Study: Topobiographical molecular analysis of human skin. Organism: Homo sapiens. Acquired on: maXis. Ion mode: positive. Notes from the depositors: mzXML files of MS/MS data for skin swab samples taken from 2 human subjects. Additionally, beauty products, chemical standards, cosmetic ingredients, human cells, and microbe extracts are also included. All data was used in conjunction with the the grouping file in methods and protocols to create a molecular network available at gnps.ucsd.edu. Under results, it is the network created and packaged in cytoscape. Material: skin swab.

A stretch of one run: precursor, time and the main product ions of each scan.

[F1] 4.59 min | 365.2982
strong (>30%): 240.2320 262.2177 307.2711
medium (5-30%): 95.0862 123.1146 126.0533 163.1522 208.1139 241.2326 242.2416 303.1693 308.2776 313.0276 319.1815 324.2453 345.1461 345.2532 349.2612 355.2718 362.7728 363.2726 363.7663

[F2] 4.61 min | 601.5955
strong (>30%): 240.2318 301.2856 302.2891
medium (5-30%): 95.0881 146.0929 221.1407 241.1151 241.2351 242.2433 245.0736 337.1992 342.1900 366.2777 369.2280 371.2133 371.7038 385.2485 399.2261 426.1661 457.3044 507.2941 508.6967 512.2183 546.1960 583.2963 584.3060 599.3617 599.8315

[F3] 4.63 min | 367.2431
strong (>30%): 349.2114 365.1359 365.2758
medium (5-30%): 91.0508 111.0435 121.0396 122.0437 136.1233 147.0545 163.0707 165.0656 184.1003 197.0112 205.1215 223.0249 240.1620 262.2173 278.6905 308.0417 308.2616 329.2655 332.8612 344.3225 350.2139 351.2233 365.1908

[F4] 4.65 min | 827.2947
strong (>30%): 395.0737 425.1208
medium (5-30%): 396.0749 410.0919 426.1243 427.1245
weak (<5%): 443.1361

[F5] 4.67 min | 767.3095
strong (>30%): 365.0977 365.1342 366.1358 425.1194
medium (5-30%): 107.0491 187.1148 199.1432 283.0919 307.2708 329.1570 337.1731 365.1899 365.2802 367.0987 371.1898 382.2683 395.0720 396.0738 424.2591 426.1188 436.2097 459.0356 565.1754 585.3309 586.8086 628.7038 743.0770 764.3912

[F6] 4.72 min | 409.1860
strong (>30%): 119.0432 167.0809 217.0791 227.1258 250.1135 250.1821 297.1409 339.1876 365.1091 366.3753 367.2358 407.2479

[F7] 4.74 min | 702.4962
strong (>30%): 280.2666 316.2839
medium (5-30%): 94.0651 109.0641 116.0707 146.0927 177.1056 199.1348 227.1708 248.2323 250.2551 251.1232 262.2507 273.1718 279.2462 283.1488 288.2871 295.0370 298.2773 299.2794 314.1993 317.2862 337.1366 365.1459 415.7435 461.2875 533.9009 665.3496

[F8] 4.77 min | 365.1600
strong (>30%): 117.0839 132.0553 183.1007 213.1194 227.1649 228.2239 265.1546 271.1318 290.1739 291.9139 307.1802 329.2361 347.0577 347.1941 348.2113

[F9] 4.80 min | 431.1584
strong (>30%): 165.0672 183.0254 201.0472 221.0606 247.0568 255.0262 255.0688 271.0614 287.0531 289.0658 300.0750 311.0543 314.0761 315.0493 317.0636 327.0542 329.0666 346.0561 353.0233 357.0620 358.0662 371.0431 371.0788 385.0919 386.0588 401.0804 403.1036 416.1004

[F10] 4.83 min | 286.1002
strong (>30%): 93.0690 106.0838 121.1042 127.0746 160.9955 202.0210 203.1756 214.0027 216.0172 217.0997 219.0250 220.2101 221.0014 221.0310 236.0174 240.2324 241.0408 247.0536 254.2426 256.0560 258.0594 259.0360 266.0439 267.0602 270.2715 271.1875 275.0743 276.0710

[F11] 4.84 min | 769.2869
strong (>30%): 335.2198 337.1033 455.1341 456.1332
medium (5-30%): 159.0890 163.1189 171.1401 275.0943 280.1793 327.1259 335.0919 335.1829 336.2209 337.1769 338.1021 340.0618 341.2067 399.2058 403.1091 410.0636 425.0885 465.6534 488.3265 561.8248 586.3466 590.7019 664.7142 668.6721

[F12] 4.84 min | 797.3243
strong (>30%): 365.1354 455.1297
medium (5-30%): 105.0285 107.0512 133.0923 159.0814 189.0562 193.1209 221.1374 232.0907 255.0484 277.1624 330.0884 345.1270 363.1798 366.0901 366.1437 367.2098 383.7471 390.8642 425.0830 440.1104 456.1306 567.2952 601.3949 683.2018 793.4603 794.3510

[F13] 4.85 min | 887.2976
strong (>30%): 455.1320
medium (5-30%): 151.1093 425.0848 426.0835 456.1323 457.1394
weak (<5%): 102.0527 105.0700 107.0471 145.0971 192.0972 222.1111 229.1348 254.1759 281.0151 335.2192 415.1032 440.1084 443.0836 453.2439 471.4846 508.9514 596.3201 728.5591 787.4844 829.9586 867.4828 868.1037

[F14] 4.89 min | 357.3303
strong (>30%): 163.0740 254.2479
medium (5-30%): 255.2481 355.2125 355.2839
weak (<5%): 109.1036 111.0435 113.0702 113.0977 115.0863 125.0944 126.0703 137.0945 147.9417 151.1143 155.1069 169.0191 174.0602 211.1359 215.1327 226.2141 230.2558 255.1215 285.1597 288.1252 324.1910

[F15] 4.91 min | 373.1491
strong (>30%): 98.9871 125.0255 138.0342 153.0241 167.0296 199.1292 211.0233 214.0667 225.2153 240.2388 253.0488 253.1279 257.0356 265.0510 265.0866 268.2618 280.9851 293.0835 296.0784 297.0685 299.0530 300.0620 326.1700 339.0859 340.0956 343.0846 358.1028 358.2016

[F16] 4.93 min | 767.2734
strong (>30%): 365.0629 395.1103
medium (5-30%): 380.0877 396.1146
weak (<5%): 129.0680 133.0970 277.0896 305.0410 309.1767 366.0669 395.0259 620.6293 674.7574

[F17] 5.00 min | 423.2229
strong (>30%): 151.1117 157.1218 175.1346 180.0679 231.1223 295.1633 309.0960 317.1311 339.1180 365.1888 373.1841 381.1185 387.2013 388.2270 407.2919 409.2665
medium (5-30%): 421.2296

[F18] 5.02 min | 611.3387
strong (>30%): 98.1029 109.1015 111.0812 120.0824 131.0838 151.0801 173.1198 179.0450 195.1264 205.0217 255.1405 277.1822 300.1887 338.2474 347.1985 381.7284 384.2340 401.1984 402.2204 419.0866 437.0433 506.7428 541.1008 568.7877 592.3265 609.2944 609.3830
medium (5-30%): 365.1378

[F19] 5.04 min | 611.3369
strong (>30%): 125.0944 126.0970 127.0745 130.0456 133.0051 161.1064 173.0440 173.1146 227.1229 267.1590 287.1743 317.1618 318.1872 325.2371 333.1984 365.1353 365.2308 407.1698 417.9192 439.2296 449.0717 452.1441 469.2081 474.7713 481.2393 507.2754 531.2307 609.3570

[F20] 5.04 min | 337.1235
strong (>30%): 110.0693 137.1317 157.0816 183.0361 186.9571 193.0932 212.0484 244.9767 260.0705 279.9862 281.1718 300.0233 307.0408 314.1360 316.1336 320.2545 329.0632 335.2201

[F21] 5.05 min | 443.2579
strong (>30%): 313.1396 341.1624 357.1244 386.1610 387.1716 415.2021
medium (5-30%): 115.0533 143.0187 145.0995 214.0667 223.0989 284.1299 298.1126 312.1252 327.1481 328.1298 342.1712 358.1198 359.1584 371.1526 371.7378 372.1578 386.0482 388.1705 399.1658 416.2057 441.2402 441.3906

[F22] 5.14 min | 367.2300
strong (>30%): 365.1353
medium (5-30%): 116.0706 123.0459 138.0949 149.0609 180.0625 221.1461 243.0882 266.2471 275.1993 306.0624 306.1668 343.2050 349.2187 365.2419

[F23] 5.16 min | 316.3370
strong (>30%): 95.0859 106.0865 133.1013 149.0571 269.2639 270.0653 296.2333
medium (5-30%): 171.1022 279.2327 298.3070

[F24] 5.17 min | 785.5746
strong (>30%): 268.2639 371.3277
medium (5-30%): 269.2676 372.3301
weak (<5%): 211.2053 373.3333

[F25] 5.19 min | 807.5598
strong (>30%): 393.3094 394.3098
medium (5-30%): 268.2607 290.2493 335.3030 390.7977 395.3191 415.2134 437.1927
weak (<5%): 112.0493 119.0867 126.9447 159.9101 190.1212 291.2452 292.2674 298.2698 321.1805 336.3073 360.7122 390.2979 391.3283 393.2196 397.2896 438.2066 439.2007 456.0124 633.3239

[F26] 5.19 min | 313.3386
strong (>30%): 105.0332 149.0594 243.0948 268.2646 269.2680
medium (5-30%): 107.0883 141.8609 155.0996 165.1235 171.0985 185.0943 243.0390 271.1876 279.2370 295.2033 295.2277

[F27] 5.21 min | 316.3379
strong (>30%): 149.0589 269.2626 279.2318 314.3229
medium (5-30%): 76.0671 108.0410 127.1128 150.0640 194.1031 257.1899 279.1853

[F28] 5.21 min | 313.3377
strong (>30%): 149.0591 268.2631
medium (5-30%): 99.9707 120.1021 137.1295 141.1231 141.8633 150.0643 157.9851 166.0547 173.0964 183.1735 193.1680 195.1849 208.0735 224.2290 232.9184 237.0969 250.0723 265.0706 277.2155 279.2174 286.1343 295.2265 296.2316 311.2407

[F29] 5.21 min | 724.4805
strong (>30%): 437.1952 438.2003
medium (5-30%): 119.0824 170.9997 181.1021 183.1170 273.1096 299.1461 303.9276 310.2316 314.1785 337.1041 417.2695 419.2456 432.1337 437.3278 439.1962 445.2966 529.1390 663.3722 722.3641

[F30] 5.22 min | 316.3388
strong (>30%): 149.0595 314.3223
medium (5-30%): 105.0336 106.0868 121.1021 123.1410 128.0785 147.1184 150.0662 167.1069 183.1207 185.1566 243.2065 255.2710 260.1574 261.1556 268.0668 268.2677 269.2710 274.9165 278.2129 299.3044

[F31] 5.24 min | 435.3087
strong (>30%): 119.0881 121.0399 417.2729
medium (5-30%): 97.0660 105.0327 108.0906 138.0017 157.1017 177.0158 184.0976 199.1659 219.1817 219.2200 235.1265 279.2285 283.0956 296.1277 299.9513 301.2060 309.1559 313.1750 317.2484 411.0064 417.2086 417.3427 418.2804 431.1796 433.1422

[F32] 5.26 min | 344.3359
strong (>30%): 163.0736 308.2949
medium (5-30%): 95.0860 105.0314 106.0369 114.0893 123.0812 137.1295 164.0802 165.0799 165.1310 169.0837 174.9978 211.2069 219.2168 225.2272 240.2333 251.0054 257.1833 278.2820 279.2837 290.0452 307.9159 309.2965 320.0624 322.0966 326.3040 327.3062

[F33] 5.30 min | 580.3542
strong (>30%): 337.1036
medium (5-30%): 93.0748 127.1105 128.9597 135.0376 153.0833 155.0724 177.1163 189.1219 190.0883 226.0397 277.0699 277.1725 283.1725 294.0785 299.2011 334.1611 335.1249 335.2194 336.2104 337.2342 338.1074 339.1129 443.0800 460.1912 527.0237 547.3998 577.3504

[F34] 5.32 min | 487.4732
strong (>30%): 244.2276 245.2318
medium (5-30%): 119.0520 135.0838 140.9885 176.0728 191.1122 217.1174 227.2035 245.1492 246.1540 246.2286 254.2808 265.9583 266.2077 267.2308 275.1604 312.2117 329.1970 345.1531 426.2932 431.2539 458.2585 469.3076 469.3421 469.8074

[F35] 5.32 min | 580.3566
strong (>30%): 337.1045
medium (5-30%): 98.1365 129.0546 131.0839 150.9825 153.0932 177.1137 179.1037 199.1519 253.1123 274.7747 282.1798 283.1792 315.1484 319.1422 335.2192 337.2451 338.1069 339.0941 363.2126 368.0025 390.2398 400.1879 468.1713 516.1312 577.3498 578.2679 578.3415

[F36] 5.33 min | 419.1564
strong (>30%): 105.0755 113.0259 151.1144 157.0070 165.1005 167.0323 168.0875 173.1095 178.0632 181.0058 207.1711 217.9796 243.0670 247.0699 256.0784 261.1460 275.0588 285.0324 289.0745 301.2267 303.0524 303.1448 313.0357 328.0577 331.0463 334.0739 347.8510 349.2504

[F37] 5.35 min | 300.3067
strong (>30%): 282.2772 283.2815
medium (5-30%): 95.0820 103.0776 117.0732 135.1187 151.1461 153.0906 155.1094 158.0950 177.0898 181.1448 205.1231 218.1996 225.1467 237.8198 252.0978 252.2651 253.1776 253.2703 256.9124 257.2447 264.2699 272.0689 275.2658 280.7886 282.1595 284.2867

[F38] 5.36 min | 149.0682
strong (>30%): 105.0337
medium (5-30%): 105.0733 106.0367
weak (<5%): 112.9582

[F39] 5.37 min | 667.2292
strong (>30%): 353.0780
medium (5-30%): 146.0927 149.0658 205.0928 245.1572 248.0294 298.2798 337.1078 349.1719 354.0827 355.0748 395.0060 395.0494 486.7809 497.1747 501.6934 506.5546 548.2787 623.1924
weak (<5%): 91.0545 221.9955 234.1608 257.1004 341.6747 352.2175 353.1255 498.3058 513.6628

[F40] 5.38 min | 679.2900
strong (>30%): 337.1028 365.1365
medium (5-30%): 106.0661 107.0532 153.0192 163.1112 190.0086 208.0474 213.0990 215.0684 225.1168 291.0346 338.1083 365.2345 366.1395 367.1328 372.0597 405.0262 429.2409 462.4111 485.1943 503.2532 524.1516 525.7277 583.3604 636.2136 647.4153 677.3812

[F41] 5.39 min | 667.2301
strong (>30%): 353.0788
medium (5-30%): 105.0325 106.0313 123.0790 160.9918 170.0286 185.9607 209.9818 241.1394 251.1263 276.1536 287.1775 331.2161 337.1002 351.1772 354.0817 355.0783 356.0828 358.1563 498.9806 649.2630 665.4104
weak (<5%): 199.1682 664.4307 665.2803

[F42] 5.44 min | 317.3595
strong (>30%): 149.0598
medium (5-30%): 105.0332 106.0367 150.0621 245.2237 279.2349 298.3092
weak (<5%): 137.1330 151.0654 153.1248 167.1452 179.1408 185.1537 189.1601 192.1165 193.1635 245.1324 263.2359 264.2456 271.1960 276.1372 278.2238 279.0821 283.2359 299.2608 301.2161

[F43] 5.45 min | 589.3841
strong (>30%): 289.1444
medium (5-30%): 111.1021 120.9621 141.1253 156.1114 164.1147 173.0832 183.0981 184.1056 199.1320 240.0786 290.1502 290.1976 291.1425 291.1908 306.1749 307.1545 322.2680 325.2479 326.7448 345.1787 397.2299 401.2262 415.2274 421.0914 475.3000 587.4205

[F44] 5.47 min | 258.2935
strong (>30%): 129.1290 156.0766 161.1317 163.1494 167.0707 168.0744 184.1730 185.1565 225.1467 239.1984 240.2385 240.2710 241.2352 241.2692

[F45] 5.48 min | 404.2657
strong (>30%): 135.0798 191.1077 237.1478
medium (5-30%): 103.0725 126.9828 146.9616 153.0267 156.1040 161.0952 163.0722 164.0802 192.1117 193.9203 201.1403 222.1794 238.1480 249.1487 258.1377 259.1318 300.1602 305.1101 321.0843 341.1333 343.0913 357.2692 380.1270 382.1687 383.7043

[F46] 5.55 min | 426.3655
strong (>30%): 283.1746 409.3155 410.3216
medium (5-30%): 109.0995 127.1471 133.0865 136.9250 171.1761 177.1121 178.1125 190.9527 215.1987 216.2050 217.1906 219.2111 239.1452 265.1685 284.1720 305.1118 323.1192 325.1333 341.1262 342.1320 359.1440 364.1516 365.2840 411.2828 411.3196

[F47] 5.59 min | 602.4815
strong (>30%): 133.0844 177.1109 215.1965 227.1257 283.1724 397.2202 552.3413 571.3339 585.4169 586.4182
medium (5-30%): 135.9099 181.1020 213.1079 263.1205 267.1559 287.1912 327.0971 337.1331 342.0719 353.2132 377.2203 397.3132 403.2160 418.2364 459.2774 551.3076 587.4370 599.2680

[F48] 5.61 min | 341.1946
strong (>30%): 191.1070
medium (5-30%): 104.0630 105.0320 105.0707 107.0476 117.0788 119.0867 121.0663 121.1042 133.0639 134.0685 135.0748 136.0838 139.1437 145.0637 157.0145 161.0981 162.0922 163.0747 164.0853 172.0830 173.0920 185.0375 192.1099 193.0989 253.7611 294.2728 325.1424

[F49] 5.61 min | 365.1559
strong (>30%): 363.1570
weak (<5%): 115.1089 131.0862 197.9527 199.0732 213.0847 217.1320 269.1810 306.1046 327.0936 363.2428

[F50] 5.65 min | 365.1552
strong (>30%): 363.1565
medium (5-30%): 111.0477 135.0814 152.0788 195.0292 204.8367 243.1022 254.0492 262.1266 289.1790 302.1381 355.7112 358.7474
weak (<5%): 363.2249

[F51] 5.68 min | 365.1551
strong (>30%): 103.0574 133.0970 147.0388 187.1503 195.0960 251.9906 287.1981 324.9290 348.2600 362.6784 363.1581 363.2182
